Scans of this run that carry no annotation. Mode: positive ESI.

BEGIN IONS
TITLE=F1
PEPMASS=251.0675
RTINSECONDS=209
80.025 9
105.033 13
125.061 10
151.038 12
156.974 9
204.136 10
205.121 9
215.113 12
225.076 12
232.941 10
233.088 10
234.948 26
239.103 11
251.068 100
END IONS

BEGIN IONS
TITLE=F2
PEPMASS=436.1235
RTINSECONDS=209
112.075 12
167.073 18
179.003 14
196.007 13
217.069 15
259.051 14
272.094 12
274.072 100
275.073 20
277.072 15
297.069 13
337.131 12
428.135 12
436.118 84
END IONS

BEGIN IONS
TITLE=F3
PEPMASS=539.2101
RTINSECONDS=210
230.088 19
264.096 17
273.059 17
281.078 67
293.176 25
393.157 17
421.223 17
435.171 20
451.479 17
453.171 42
497.210 20
498.486 29
507.499 36
539.209 100
END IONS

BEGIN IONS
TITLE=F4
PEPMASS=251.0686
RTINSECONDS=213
93.065 9
99.048 10
123.042 22
133.974 9
137.056 17
179.071 23
191.941 12
217.938 11
218.033 11
220.951 9
224.947 10
234.939 13
243.808 9
251.065 100
END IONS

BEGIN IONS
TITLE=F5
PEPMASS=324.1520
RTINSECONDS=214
123.114 33
203.127 26
219.012 25
220.996 32
239.066 30
253.131 26
271.093 47
281.075 90
297.112 42
299.088 31
300.139 65
306.134 44
315.147 100
324.153 27
END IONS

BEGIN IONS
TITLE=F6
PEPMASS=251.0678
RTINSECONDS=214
123.025 10
178.101 13
179.068 9
187.997 13
198.916 15
215.040 10
217.162 16
229.048 13
229.068 12
234.910 10
234.944 18
240.086 12
243.024 13
251.065 100
END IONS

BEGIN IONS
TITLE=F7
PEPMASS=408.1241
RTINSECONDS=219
147.044 8
160.006 5
179.037 6
183.030 8
192.109 6
215.106 5
221.045 18
231.157 6
307.117 6
313.126 7
324.066 9
324.912 6
365.843 6
408.125 100
END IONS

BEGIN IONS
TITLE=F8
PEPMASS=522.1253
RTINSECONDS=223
231.054 5
274.071 100
275.073 17
507.498 5
522.124 65
END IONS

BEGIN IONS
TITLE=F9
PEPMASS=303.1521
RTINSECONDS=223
113.060 6
170.052 6
178.089 7
227.066 8
245.118 8
251.892 6
252.135 7
257.055 6
259.099 21
283.137 6
290.078 23
291.893 6
297.158 6
303.152 100
END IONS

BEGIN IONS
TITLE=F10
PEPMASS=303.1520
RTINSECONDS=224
83.031 6
93.063 6
99.078 6
177.007 8
184.972 5
190.086 6
205.000 7
217.050 6
259.092 20
265.219 6
268.145 6
269.131 7
283.073 7
303.155 100
END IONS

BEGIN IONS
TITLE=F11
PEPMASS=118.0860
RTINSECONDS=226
117.977 4
118.086 100
118.106 9
118.122 16
END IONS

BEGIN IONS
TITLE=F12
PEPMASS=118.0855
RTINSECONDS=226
94.945 5
115.004 5
118.084 100
END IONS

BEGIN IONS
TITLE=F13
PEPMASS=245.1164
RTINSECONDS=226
111.043 10
131.044 24
177.011 11
189.052 72
195.044 14
207.040 24
210.077 18
226.031 14
229.081 17
231.056 20
241.925 16
243.059 12
243.100 13
245.113 100
END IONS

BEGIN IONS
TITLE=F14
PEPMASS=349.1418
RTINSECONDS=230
86.098 13
115.037 9
148.073 9
173.135 11
180.065 9
220.017 11
223.932 10
245.207 11
249.133 10
266.134 13
281.066 15
329.058 14
335.065 11
349.141 100
END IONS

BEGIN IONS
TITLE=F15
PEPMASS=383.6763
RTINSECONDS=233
136.075 1
304.132 1
313.137 2
354.674 1
360.671 3
361.672 1
368.670 3
369.178 2
369.679 3
370.184 1
374.672 11
375.175 6
375.676 2
383.677 100
END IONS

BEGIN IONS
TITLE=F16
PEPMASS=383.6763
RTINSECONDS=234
304.133 1
313.138 1
360.670 1
361.169 1
368.671 3
369.175 1
369.681 3
370.183 1
370.680 1
374.672 10
375.171 4
375.669 1
376.680 1
383.676 100
END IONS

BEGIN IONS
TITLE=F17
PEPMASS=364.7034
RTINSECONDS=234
86.096 100
136.075 15
178.781 8
179.000 6
193.102 8
195.081 7
195.115 8
196.914 9
297.123 8
302.186 7
321.152 9
339.165 10
350.690 7
363.034 7
END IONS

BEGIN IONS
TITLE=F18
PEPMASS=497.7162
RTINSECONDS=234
251.077 4
374.670 9
376.153 6
376.683 4
383.676 100
384.178 56
384.683 11
399.659 4
END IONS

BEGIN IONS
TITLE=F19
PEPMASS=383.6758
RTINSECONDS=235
284.094 1
304.133 2
313.136 2
354.676 2
360.676 2
361.168 2
368.669 5
369.176 3
369.677 3
370.177 2
374.671 11
375.174 5
375.679 1
383.677 100
END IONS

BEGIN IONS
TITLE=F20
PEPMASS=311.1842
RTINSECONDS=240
127.076 10
158.993 8
179.061 9
199.147 9
202.044 10
232.921 10
241.936 9
244.996 9
251.070 21
270.103 9
275.073 11
284.059 8
309.168 11
311.182 100
END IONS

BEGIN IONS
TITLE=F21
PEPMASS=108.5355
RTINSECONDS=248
87.004 24
87.499 11
95.009 9
96.011 11
98.512 100
99.457 10
99.517 10
END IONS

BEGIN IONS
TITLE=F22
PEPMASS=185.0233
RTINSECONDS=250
133.040 16
133.978 21
142.981 11
152.032 31
152.060 13
155.084 10
161.038 47
163.111 10
170.043 100
173.049 13
179.018 16
179.047 11
180.023 10
182.050 17
END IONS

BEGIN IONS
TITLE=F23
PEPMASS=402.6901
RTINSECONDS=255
130.068 20
131.069 7
167.011 5
189.032 4
270.704 5
299.059 4
339.155 4
340.682 5
363.379 5
364.157 5
367.168 5
375.840 4
389.193 10
402.689 100
END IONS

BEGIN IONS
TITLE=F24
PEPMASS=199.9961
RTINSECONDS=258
125.001 15
145.984 11
148.026 12
153.956 12
157.099 11
164.038 11
173.089 14
173.938 19
176.015 56
176.978 32
177.997 14
185.960 13
194.990 12
199.997 100
END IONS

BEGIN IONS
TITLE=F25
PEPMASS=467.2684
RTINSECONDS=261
223.098 4
235.101 9
237.144 35
238.150 6
241.109 11
253.109 29
259.122 32
271.121 100
272.126 11
289.130 16
467.267 65
END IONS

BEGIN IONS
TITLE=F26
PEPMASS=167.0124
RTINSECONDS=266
84.960 100
97.065 5
102.962 15
102.978 8
125.982 25
143.997 68
144.951 5
145.074 13
149.026 6
156.971 8
158.989 6
162.008 42
END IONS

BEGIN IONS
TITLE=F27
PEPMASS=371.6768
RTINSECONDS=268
145.029 3
157.101 3
261.112 3
277.114 3
319.160 4
327.158 7
327.995 3
330.875 3
337.796 3
340.656 11
341.163 6
349.663 6
363.168 4
371.677 100
END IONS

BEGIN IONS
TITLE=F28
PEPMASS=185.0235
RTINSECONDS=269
83.086 45
96.088 35
98.985 48
140.975 54
142.984 42
161.146 37
164.079 46
164.180 55
170.042 40
172.936 43
172.969 42
173.968 65
177.045 48
182.044 100
END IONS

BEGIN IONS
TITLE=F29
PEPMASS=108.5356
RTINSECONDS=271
78.001 26
86.868 51
87.003 100
87.114 18
96.010 49
97.009 48
99.001 30
END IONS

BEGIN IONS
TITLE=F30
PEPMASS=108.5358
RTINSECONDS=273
77.500 10
86.348 4
87.003 12
96.010 12
97.515 14
98.511 100
103.997 13
END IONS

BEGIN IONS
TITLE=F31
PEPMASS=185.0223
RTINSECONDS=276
93.070 14
101.951 18
124.033 15
142.985 29
143.026 11
144.006 13
152.032 12
159.970 16
161.032 12
170.043 100
174.974 13
179.046 29
182.049 27
183.044 12
END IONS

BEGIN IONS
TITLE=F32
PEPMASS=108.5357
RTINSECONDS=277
87.007 100
93.043 39
96.010 61
105.016 47
END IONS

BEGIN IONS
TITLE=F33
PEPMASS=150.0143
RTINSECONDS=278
89.059 14
99.002 13
117.016 12
127.019 15
128.028 6
132.006 23
132.958 10
135.038 8
138.172 13
150.014 100
END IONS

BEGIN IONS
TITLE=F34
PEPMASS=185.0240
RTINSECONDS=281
84.958 12
122.011 17
133.042 13
142.051 27
152.030 27
155.061 13
161.035 100
161.204 21
162.036 16
163.000 13
169.193 13
170.037 41
179.050 51
182.051 34
END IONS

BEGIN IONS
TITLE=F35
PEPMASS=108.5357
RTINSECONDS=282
86.008 38
87.003 100
94.988 19
96.005 18
96.063 28
97.008 28
98.949 28
END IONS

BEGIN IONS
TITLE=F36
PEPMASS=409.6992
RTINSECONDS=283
229.113 6
275.067 5
292.926 7
301.871 7
306.880 5
317.984 5
331.392 6
350.864 5
356.130 5
370.880 11
388.888 9
401.427 5
407.812 5
409.697 100
END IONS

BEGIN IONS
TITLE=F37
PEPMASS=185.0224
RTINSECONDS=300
78.985 14
101.962 13
103.065 12
141.061 15
142.958 20
142.983 22
144.015 12
146.968 19
155.089 13
163.006 13
170.041 100
171.042 15
172.963 15
179.044 22
END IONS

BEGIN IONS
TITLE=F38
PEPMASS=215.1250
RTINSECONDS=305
105.054 59
123.065 17
125.985 19
152.031 16
159.080 12
161.034 15
163.150 17
179.048 19
184.045 16
193.057 100
193.965 14
200.967 17
202.962 14
213.072 19
END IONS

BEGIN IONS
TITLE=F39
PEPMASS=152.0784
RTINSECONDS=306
99.990 16
100.026 13
128.021 63
129.062 40
132.041 37
134.944 17
136.995 17
138.022 60
138.068 75
141.072 27
146.025 16
150.036 18
150.073 35
152.078 100
END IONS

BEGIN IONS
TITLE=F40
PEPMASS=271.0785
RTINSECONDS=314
193.014 34
194.050 35
203.001 32
204.019 40
209.005 26
216.022 30
230.004 28
232.045 29
232.757 29
233.039 100
242.045 74
251.041 35
252.061 50
260.071 45
END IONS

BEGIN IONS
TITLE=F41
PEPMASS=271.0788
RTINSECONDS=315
162.066 20
173.987 18
184.014 17
201.012 16
206.924 16
216.923 21
218.018 26
233.039 100
236.023 20
241.053 18
251.039 24
257.037 17
257.271 16
269.076 43
END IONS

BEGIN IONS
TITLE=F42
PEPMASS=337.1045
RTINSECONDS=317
157.096 4
165.921 5
229.099 6
254.873 5
273.120 8
278.076 5
279.049 5
294.917 12
314.928 4
315.058 7
326.891 5
333.120 7
335.119 5
337.104 100
END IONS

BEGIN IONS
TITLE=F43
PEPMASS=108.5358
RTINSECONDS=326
80.992 52
86.006 65
87.005 100
88.023 73
90.948 50
96.011 73
END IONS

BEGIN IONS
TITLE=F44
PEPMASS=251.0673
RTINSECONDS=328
98.975 8
105.033 9
115.957 8
149.065 12
206.982 8
209.948 14
211.027 7
218.974 10
220.274 9
230.094 15
234.940 11
246.791 18
248.943 8
251.064 100
END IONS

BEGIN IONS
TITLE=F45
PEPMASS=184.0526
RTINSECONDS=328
113.964 11
128.990 11
132.961 8
144.001 8
155.086 12
159.971 48
161.036 36
166.801 10
170.041 100
173.043 11
177.927 9
179.044 30
180.051 7
182.051 9
END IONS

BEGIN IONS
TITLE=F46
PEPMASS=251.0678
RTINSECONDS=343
84.959 10
152.950 6
159.032 6
164.073 10
193.107 5
203.065 9
206.934 7
214.875 6
214.952 9
230.929 7
232.939 6
234.948 13
241.935 7
251.068 100
END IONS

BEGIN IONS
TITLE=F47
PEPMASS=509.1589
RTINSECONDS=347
251.067 34
269.077 18
281.028 7
281.081 100
282.079 17
299.090 45
358.950 8
373.654 8
400.851 8
407.071 9
407.122 7
439.178 7
461.841 7
465.207 7
END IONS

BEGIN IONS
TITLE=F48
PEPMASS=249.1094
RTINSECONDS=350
148.109 4
161.016 6
174.982 6
200.126 6
202.088 4
207.107 6
207.142 6
209.954 5
224.936 6
229.097 9
232.952 5
239.960 6
243.050 5
249.109 100
END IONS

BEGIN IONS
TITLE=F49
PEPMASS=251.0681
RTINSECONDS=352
163.100 14
168.978 11
170.958 9
197.057 9
210.970 10
220.109 11
224.951 11
229.058 12
230.925 20
231.926 9
234.045 8
235.942 13
240.943 16
251.071 100
END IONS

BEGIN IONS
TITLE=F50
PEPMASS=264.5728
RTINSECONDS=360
162.067 57
172.003 29
192.034 35
217.024 44
226.035 100
231.988 27
234.046 38
235.037 35
239.946 37
241.048 43
243.052 31
244.030 49
252.044 45
262.072 28
END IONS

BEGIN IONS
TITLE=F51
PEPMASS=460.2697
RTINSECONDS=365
111.043 8
119.085 100
120.088 16
129.054 8
135.079 60
215.061 7
281.142 21
295.118 7
415.216 69
416.211 16
417.195 11
442.151 9
458.724 8
460.267 47
END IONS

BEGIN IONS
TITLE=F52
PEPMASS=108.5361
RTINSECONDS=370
86.485 15
87.005 17
96.009 15
98.427 17
98.512 100
98.797 5
END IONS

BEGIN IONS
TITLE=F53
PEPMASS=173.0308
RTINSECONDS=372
115.034 9
127.000 10
130.008 12
130.058 8
132.002 23
144.008 13
150.015 100
156.960 11
158.033 11
161.029 11
161.062 9
170.045 31
END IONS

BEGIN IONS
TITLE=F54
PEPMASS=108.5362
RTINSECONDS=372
86.998 64
90.012 76
95.036 67
95.994 45
96.009 100
END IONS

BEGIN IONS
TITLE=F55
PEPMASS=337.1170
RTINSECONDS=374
91.055 3
125.015 42
126.019 3
127.014 8
179.104 3
196.044 3
216.089 5
233.123 2
242.931 2
308.906 3
319.712 3
335.232 3
335.260 9
337.118 100
END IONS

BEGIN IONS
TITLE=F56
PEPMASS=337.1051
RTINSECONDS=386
121.098 6
253.036 6
258.892 7
278.889 6
291.113 10
294.017 7
294.111 7
301.205 11
308.910 13
310.074 6
312.928 15
332.938 6
335.181 11
337.102 100
END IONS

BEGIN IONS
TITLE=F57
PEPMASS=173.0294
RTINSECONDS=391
81.077 16
90.901 6
125.984 9
126.998 6
131.930 8
132.003 14
133.979 10
149.023 13
149.935 9
150.014 100
151.015 10
156.042 6
156.968 7
161.040 7
END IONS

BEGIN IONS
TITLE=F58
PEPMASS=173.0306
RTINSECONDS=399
84.961 10
122.019 14
125.958 8
131.950 7
132.005 44
150.014 100
151.927 9
153.958 8
156.956 10
161.012 5
161.040 15
162.033 8
170.041 19
END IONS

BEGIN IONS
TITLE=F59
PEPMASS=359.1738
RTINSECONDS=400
84.961 13
90.940 16
156.039 11
171.005 12
228.051 12
254.942 13
272.834 13
279.925 16
303.027 14
311.059 18
325.825 12
333.902 18
337.189 18
359.173 100
END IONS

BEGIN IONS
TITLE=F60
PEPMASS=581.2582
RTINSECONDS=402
127.073 5
265.181 6
295.869 6
337.105 18
370.960 5
410.350 6
430.961 5
433.897 6
465.024 6
473.754 7
512.765 7
514.012 6
558.935 7
581.255 100
END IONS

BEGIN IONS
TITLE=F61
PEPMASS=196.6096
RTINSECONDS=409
128.060 19
152.030 30
161.035 74
162.035 17
164.082 18
170.010 25
170.041 70
174.974 61
179.048 100
180.055 18
184.051 28
191.055 24
192.986 22
193.065 20
END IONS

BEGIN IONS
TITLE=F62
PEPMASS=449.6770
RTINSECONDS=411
84.043 6
102.052 5
130.050 49
177.027 11
238.098 9
252.070 9
252.101 18
282.103 9
381.963 6
408.502 5
412.159 20
441.158 8
445.204 8
449.680 100
END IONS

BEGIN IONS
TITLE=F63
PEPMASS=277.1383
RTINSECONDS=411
95.087 1
109.102 1
131.002 3
132.028 1
147.032 2
149.012 6
156.036 19
158.991 2
165.041 1
167.023 3
191.025 1
203.027 2
234.954 2
277.139 100
END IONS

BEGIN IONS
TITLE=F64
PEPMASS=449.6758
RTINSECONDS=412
84.044 25
130.050 21
177.032 18
215.093 11
252.107 10
366.026 9
388.897 14
407.312 8
417.206 10
419.096 8
434.165 11
441.184 12
441.658 12
449.675 100
END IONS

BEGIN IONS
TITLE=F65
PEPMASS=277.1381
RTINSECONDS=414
111.021 6
130.963 6
131.002 14
131.021 7
156.035 29
162.005 6
167.022 6
177.008 8
180.942 6
234.954 7
257.965 9
265.074 6
275.273 8
277.141 100
END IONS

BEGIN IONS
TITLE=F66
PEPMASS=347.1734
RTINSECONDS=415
112.989 5
125.056 7
131.001 16
149.013 13
153.028 5
230.000 5
231.954 5
275.144 12
293.056 8
322.888 6
332.392 5
338.169 5
340.041 6
347.171 100
END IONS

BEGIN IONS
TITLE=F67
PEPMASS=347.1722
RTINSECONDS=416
130.930 9
140.986 10
149.011 16
156.034 40
164.022 10
210.048 9
227.040 11
228.059 10
233.033 9
296.868 9
306.901 10
311.059 12
313.941 10
347.173 100
END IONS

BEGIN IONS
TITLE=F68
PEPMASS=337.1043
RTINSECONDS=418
148.021 8
190.971 6
233.191 6
243.863 8
291.908 11
300.892 7
303.049 6
305.076 10
312.920 13
315.101 14
316.920 8
317.911 6
335.213 7
337.108 100
END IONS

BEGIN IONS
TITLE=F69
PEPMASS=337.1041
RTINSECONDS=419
106.038 7
137.020 8
259.093 7
270.926 14
276.903 6
290.902 8
294.042 10
296.331 8
308.900 15
317.899 11
328.927 7
330.922 7
335.143 7
337.102 100
END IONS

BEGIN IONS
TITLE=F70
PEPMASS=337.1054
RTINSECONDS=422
125.035 5
135.116 5
151.047 6
159.048 6
170.069 6
207.026 5
256.899 6
276.940 9
290.896 8
296.932 5
315.924 6
330.929 9
335.239 6
337.103 100
END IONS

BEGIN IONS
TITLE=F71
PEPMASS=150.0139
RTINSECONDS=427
74.927 5
105.036 8
135.068 10
143.990 9
150.012 100
END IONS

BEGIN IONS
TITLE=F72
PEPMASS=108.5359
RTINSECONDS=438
87.005 15
96.009 25
98.013 8
98.513 100
106.541 8
END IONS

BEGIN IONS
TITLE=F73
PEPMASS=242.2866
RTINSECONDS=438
85.101 8
97.063 8
159.082 5
166.038 6
171.075 7
187.042 5
189.053 6
200.045 6
211.074 10
212.088 9
214.056 10
229.084 8
233.004 7
242.284 100
END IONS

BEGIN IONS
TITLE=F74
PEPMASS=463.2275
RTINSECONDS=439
222.922 5
239.100 7
267.084 8
285.068 6
285.097 35
303.104 5
311.264 21
312.260 5
326.926 5
333.881 8
335.254 6
421.399 5
444.070 6
463.230 100
END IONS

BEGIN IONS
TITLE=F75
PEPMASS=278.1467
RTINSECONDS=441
111.987 15
156.039 24
165.040 22
198.963 16
205.981 21
210.010 16
216.974 17
255.943 18
258.966 16
263.934 16
266.069 17
271.915 16
276.283 19
278.144 100
END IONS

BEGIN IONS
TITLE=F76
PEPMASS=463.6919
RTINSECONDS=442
84.044 30
130.045 32
177.035 26
359.870 16
383.151 31
399.180 28
417.206 15
417.866 14
426.175 27
426.674 19
427.187 14
447.678 20
461.703 19
463.696 100
END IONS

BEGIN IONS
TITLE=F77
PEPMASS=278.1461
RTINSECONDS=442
99.972 9
119.015 9
128.025 12
147.181 8
149.133 10
156.037 14
167.148 10
202.946 10
211.956 9
233.034 12
234.960 9
247.057 9
267.725 10
278.150 100
END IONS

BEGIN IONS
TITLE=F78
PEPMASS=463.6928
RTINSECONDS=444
84.046 13
130.048 38
177.029 9
285.101 43
324.110 30
333.116 9
335.257 43
336.266 19
383.654 9
399.167 15
447.675 11
459.215 9
461.152 10
463.691 100
END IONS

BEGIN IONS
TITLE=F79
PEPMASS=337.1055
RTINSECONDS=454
166.025 37
176.953 40
184.986 37
215.946 43
232.058 43
269.920 100
289.136 40
295.140 37
300.119 43
300.898 84
300.987 46
308.905 36
312.062 70
331.817 39
END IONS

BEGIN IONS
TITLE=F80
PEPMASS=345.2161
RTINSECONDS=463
120.964 47
143.072 10
233.055 10
233.091 43
243.084 11
247.081 19
270.024 13
292.929 24
297.111 14
307.001 17
328.004 11
339.984 10
343.252 21
345.221 100
END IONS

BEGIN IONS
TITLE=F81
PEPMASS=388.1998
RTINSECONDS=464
120.959 8
153.023 8
233.094 19
281.104 17
299.113 14
308.905 8
345.217 100
346.223 15
349.141 9
364.225 10
368.397 11
379.198 58
379.701 40
388.200 18
END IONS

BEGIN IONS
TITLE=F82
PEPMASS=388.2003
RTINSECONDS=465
120.969 18
194.906 4
233.092 25
310.932 5
333.011 5
340.197 5
345.215 100
345.261 5
346.222 25
349.139 7
363.229 16
379.198 17
386.237 7
388.202 7
END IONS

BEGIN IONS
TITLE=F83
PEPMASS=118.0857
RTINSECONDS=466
98.982 6
118.086 100
END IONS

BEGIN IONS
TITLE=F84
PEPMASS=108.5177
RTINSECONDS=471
87.003 82
96.009 100
98.016 33
105.013 32
END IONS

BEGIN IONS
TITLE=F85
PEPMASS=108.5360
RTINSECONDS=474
87.001 10
96.008 27
97.512 14
98.010 15
98.513 100
END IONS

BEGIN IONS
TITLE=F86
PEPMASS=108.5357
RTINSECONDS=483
87.002 81
96.007 100
97.020 37
98.013 28
104.020 54
END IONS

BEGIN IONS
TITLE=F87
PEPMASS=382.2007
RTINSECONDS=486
79.054 10
101.065 10
195.073 11
233.084 11
261.905 9
267.083 21
285.102 67
286.107 10
303.120 17
313.131 9
321.147 10
335.182 11
335.254 11
382.203 100
END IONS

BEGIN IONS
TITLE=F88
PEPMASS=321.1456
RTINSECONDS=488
98.982 50
179.054 17
209.146 15
229.085 17
232.940 36
241.942 28
256.165 19
284.979 16
290.899 25
294.084 19
298.372 23
306.084 17
308.906 17
321.149 100
END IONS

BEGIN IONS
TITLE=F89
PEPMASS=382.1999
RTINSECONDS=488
97.028 12
131.085 12
220.101 13
243.085 12
267.097 25
285.102 100
286.100 17
303.078 15
308.132 12
313.137 18
330.385 12
367.420 13
379.065 15
382.202 82
END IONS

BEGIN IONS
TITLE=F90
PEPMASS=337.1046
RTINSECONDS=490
189.060 9
267.915 10
276.907 19
279.914 11
295.127 8
297.898 12
299.920 12
301.128 15
308.909 20
320.906 9
321.930 9
333.310 9
335.103 11
337.105 100
END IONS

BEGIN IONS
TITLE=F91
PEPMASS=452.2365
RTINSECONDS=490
81.033 4
103.040 4
211.130 4
249.081 5
252.097 7
267.090 10
285.100 22
286.108 14
313.271 4
324.115 17
333.123 6
371.211 13
411.095 4
452.236 100
END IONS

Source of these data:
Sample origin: Citrus sinensis
Acquired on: maXis 4G
Preparation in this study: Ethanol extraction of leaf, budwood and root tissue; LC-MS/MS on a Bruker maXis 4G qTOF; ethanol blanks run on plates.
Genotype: rootstock Swingle
Setting: orchard grove
Material: Leaf
Health: Sick
Disease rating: 5
Extract: ethanol
Strain: Valencia scion
Title: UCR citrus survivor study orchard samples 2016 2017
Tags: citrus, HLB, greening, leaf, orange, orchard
